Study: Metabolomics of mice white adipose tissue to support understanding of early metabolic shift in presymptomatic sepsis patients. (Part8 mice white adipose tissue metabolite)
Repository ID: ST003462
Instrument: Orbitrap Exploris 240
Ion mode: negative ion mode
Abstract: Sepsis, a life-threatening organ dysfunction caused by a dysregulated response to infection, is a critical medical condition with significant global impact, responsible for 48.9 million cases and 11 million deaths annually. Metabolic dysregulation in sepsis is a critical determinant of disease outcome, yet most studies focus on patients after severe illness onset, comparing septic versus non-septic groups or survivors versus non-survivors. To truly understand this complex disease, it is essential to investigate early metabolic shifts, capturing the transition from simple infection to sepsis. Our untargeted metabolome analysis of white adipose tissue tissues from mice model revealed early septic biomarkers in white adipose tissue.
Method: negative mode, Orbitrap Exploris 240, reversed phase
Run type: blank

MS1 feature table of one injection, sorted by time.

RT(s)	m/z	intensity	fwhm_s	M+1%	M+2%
543	204.897	2.9e4	3	-	-
544	398.072	1.0e5	3	-	-
544	431.107	8.1e4	3	-	-
544	240.855	3.7e4	8	-	-
544	215.862	3.0e4	5	-	-
544	174.865	2.6e4	14	-	-
544	438.178	6.0e4	3	-	-
544	489.175	5.7e4	3	-	-
544	155.897	5.0e4	66	-	-
544	480.140	4.6e4	5	-	-
544	490.169	4.5e4	4	-	-
544	238.858	4.1e4	22	-	-
544	505.244	3.9e4	3	-	-
544	305.860	3.6e4	22	-	-
544	582.136	3.5e4	3	-	-
544	117.000	3.3e4	4	-	-
544	417.849	3.3e4	7	-	-
544	499.129	2.9e4	3	-	-
544	744.784	2.6e4	4	-	-
545	738.023	8.3e4	3	-	-
545	476.104	6.7e4	3	-	-
545	383.221	5.7e4	3	-	-
545	421.188	5.6e4	3	-	-
545	593.100	5.3e4	4	-	-
545	402.867	5.3e4	77	-	-
545	508.086	5.1e4	4	-	-
545	492.167	4.9e4	3	-	-
545	384.874	4.8e4	11	-	-
545	463.151	4.6e4	4	-	-
545	297.925	4.4e4	68	-	-
545	214.880	3.9e4	7	-	-
545	470.113	3.7e4	3	-	-
545	288.936	2.6e4	7	-	-
546	550.125	6.3e4	5	-	-
546	455.188	6.0e4	9	-	-
546	434.137	5.4e4	3	-	-
546	417.208	5.1e4	4	-	-
546	508.135	4.7e4	3	-	-
546	444.166	4.6e4	3	-	-
546	510.083	4.0e4	3	-	-
546	484.135	3.5e4	3	-	-
546	100.953	3.5e4	10	-	-
546	463.889	3.4e4	9	-	-
546	657.718	2.4e4	7	-	-
546	414.851	4.3e4	13	-	-
546	539.825	3.4e4	5	-	-
546	114.949	3.4e4	9	-	-
547	223.901	9.4e4	7	-	-
547	171.947	2.8e4	12	-	-
548	132.923	3.5e4	11	-	-
548	87.925	3.3e4	3	-	-
548	690.694	3.2e4	7	-	-
548	147.935	2.8e4	11	-	-
548	522.192	1.1e5	4	-	-
548	624.754	3.8e4	19	-	-
548	159.887	3.6e4	34	-	-
548	488.808	2.6e4	7	-	-
548	335.881	2.3e4	7	-	-
549	545.198	6.5e4	3	-	-
549	555.226	5.6e4	3	-	-
549	524.189	4.9e4	3	-	-
549	738.767	4.5e4	23	-	-
549	573.789	3.5e4	26	-	-
549	102.934	7.4e4	9	-	-
549	202.929	3.3e4	16	-	-
549	507.876	2.8e4	3	-	-
549	130.940	2.7e4	18	-	-
549	136.906	2.7e4	7	-	-
550	175.961	5.0e4	16	-	-
550	519.778	3.5e4	7	-	-
550	159.008	2.5e4	8	-	-
551	219.951	1.1e5	12	-	-
551	269.877	4.5e4	22	-	-
551	778.711	3.8e4	6	-	-
551	192.890	3.8e4	24	-	-
551	124.891	3.5e4	12	-	-
551	556.720	3.5e4	18	-	-
551	744.784	3.4e4	15	-	-
551	550.799	3.4e4	5	-	-
551	182.902	3.0e4	8	-	-
551	557.202	9.9e4	3	-	-
551	506.205	8.6e4	4	-	-
551	567.157	6.5e4	3	-	-
551	204.897	5.1e4	7	-	-
551	635.144	4.9e4	3	-	-
551	617.767	4.3e4	16	-	-
551	186.888	4.1e4	20	-	-
551	703.132	4.0e4	3	-	-
551	348.839	3.7e4	11	-	-
551	482.204	3.4e4	3	-	-
551	306.908	3.3e4	5	-	-
551	557.813	3.3e4	8	-	-
551	174.865	2.9e4	8	-	-
551	285.853	2.9e4	5	-	-
551	271.874	2.4e4	8	-	-
552	102.933	6.9e4	8	-	-
552	214.880	4.1e4	24	-	-
552	145.925	2.9e4	4	-	-
552	105.017	2.5e4	6	-	-
552	244.884	2.4e4	3	-	-
553	134.988	4.0e4	11	-	-
553	517.779	3.7e4	28	-	-
553	216.870	2.4e4	5	-	-
553	173.876	2.4e4	5	-	-
553	416.150	4.8e4	7	-	-
553	406.121	4.6e4	8	-	-
553	489.825	4.5e4	30	-	-
553	748.724	3.3e4	4	-	-
553	482.811	2.6e4	7	-	-
554	462.878	6.7e4	9	-	-
554	486.787	5.3e4	34	-	-
554	224.909	5.0e4	44	-	-
554	426.829	4.1e4	19	-	-
554	624.707	4.0e4	12	-	-
554	342.854	3.8e4	5	-	-
554	314.848	3.5e4	5	-	-
554	100.953	3.1e4	5	-	-
554	251.938	2.9e4	7	-	-
554	690.748	2.7e4	9	-	-
555	131.944	3.6e4	11	-	-
555	302.874	3.5e4	26	-	-
555	394.817	2.7e4	8	-	-
555	480.103	1.2e5	4	-	-
555	510.133	9.8e4	5	-	-
555	699.962	9.4e4	4	-	-
555	445.092	7.3e4	3	-	-
555	500.104	4.1e4	4	-	-
555	482.101	3.9e4	5	-	-
555	701.960	3.8e4	3	-	-
555	494.815	3.4e4	5	-	-
555	444.879	2.8e4	4	-	-
556	418.130	1.1e5	4	-	-
556	520.162	8.8e4	5	-	-
556	431.107	8.5e4	3	-	-
556	447.092	7.2e4	4	-	-
556	423.075	6.7e4	3	-	-
556	402.066	6.4e4	3	-	-
556	470.074	6.1e4	4	-	-
556	434.048	5.9e4	3	-	-
556	564.060	5.8e4	3	-	-
556	472.071	5.6e4	3	-	-
556	490.132	4.9e4	3	-	-
556	257.920	4.3e4	33	-	-
556	248.922	3.6e4	31	-	-
556	463.890	3.4e4	14	-	-
556	186.934	3.4e4	12	-	-
556	305.870	3.1e4	6	-	-
556	181.908	3.0e4	9	-	-
556	343.893	3.0e4	8	-	-
556	344.864	3.0e4	6	-	-
556	365.885	2.5e4	10	-	-
557	380.922	4.2e4	68	-	-
557	171.947	4.1e4	16	-	-
557	127.942	4.1e4	36	-	-
557	202.929	4.0e4	11	-	-
557	165.894	2.8e4	8	-	-
557	102.934	7.8e4	11	-	-
557	278.890	5.1e4	33	-	-
557	496.790	4.3e4	26	-	-
557	346.864	3.5e4	36	-	-
557	94.917	2.8e4	7	-	-
558	250.145	8.7e4	4	-	-
558	417.849	3.6e4	28	-	-
559	162.933	3.9e4	5	-	-
559	690.750	3.4e4	12	-	-
559	262.858	3.3e4	4	-	-
559	371.292	7.7e4	3	-	-
559	204.018	5.3e4	44	-	-
559	289.895	4.6e4	139	-	-
559	266.896	4.2e4	20	-	-
559	519.779	3.7e4	20	-	-
559	149.004	3.7e4	13	-	-
559	325.907	2.9e4	24	-	-
559	527.808	2.7e4	6	-	-
560	594.838	3.3e4	9	-	-
560	392.893	2.7e4	5	-	-
561	219.951	9.7e4	7	-	-
561	200.859	9.7e4	3	-	-
561	174.926	4.1e4	9	-	-
561	390.873	4.0e4	26	-	-
561	357.922	3.6e4	5	-	-
561	259.872	3.5e4	5	-	-
561	121.923	3.3e4	16	-	-
561	172.894	6.5e4	21	-	-
561	539.825	4.2e4	11	-	-
561	518.832	4.1e4	7	-	-
561	175.962	2.9e4	4	-	-
561	557.870	2.8e4	5	-	-
561	520.910	2.6e4	5	-	-
562	507.876	3.4e4	10	-	-
562	141.868	3.2e4	14	-	-
563	462.878	8.0e4	7	-	-
563	522.776	3.4e4	8	-	-
563	89.941	3.4e4	7	-	-
563	348.839	4.2e4	11	-	-
563	669.749	3.8e4	26	-	-
563	530.792	3.3e4	24	-	-
563	330.899	3.3e4	11	-	-
563	481.794	2.9e4	7	-	-
563	330.827	2.6e4	13	-	-
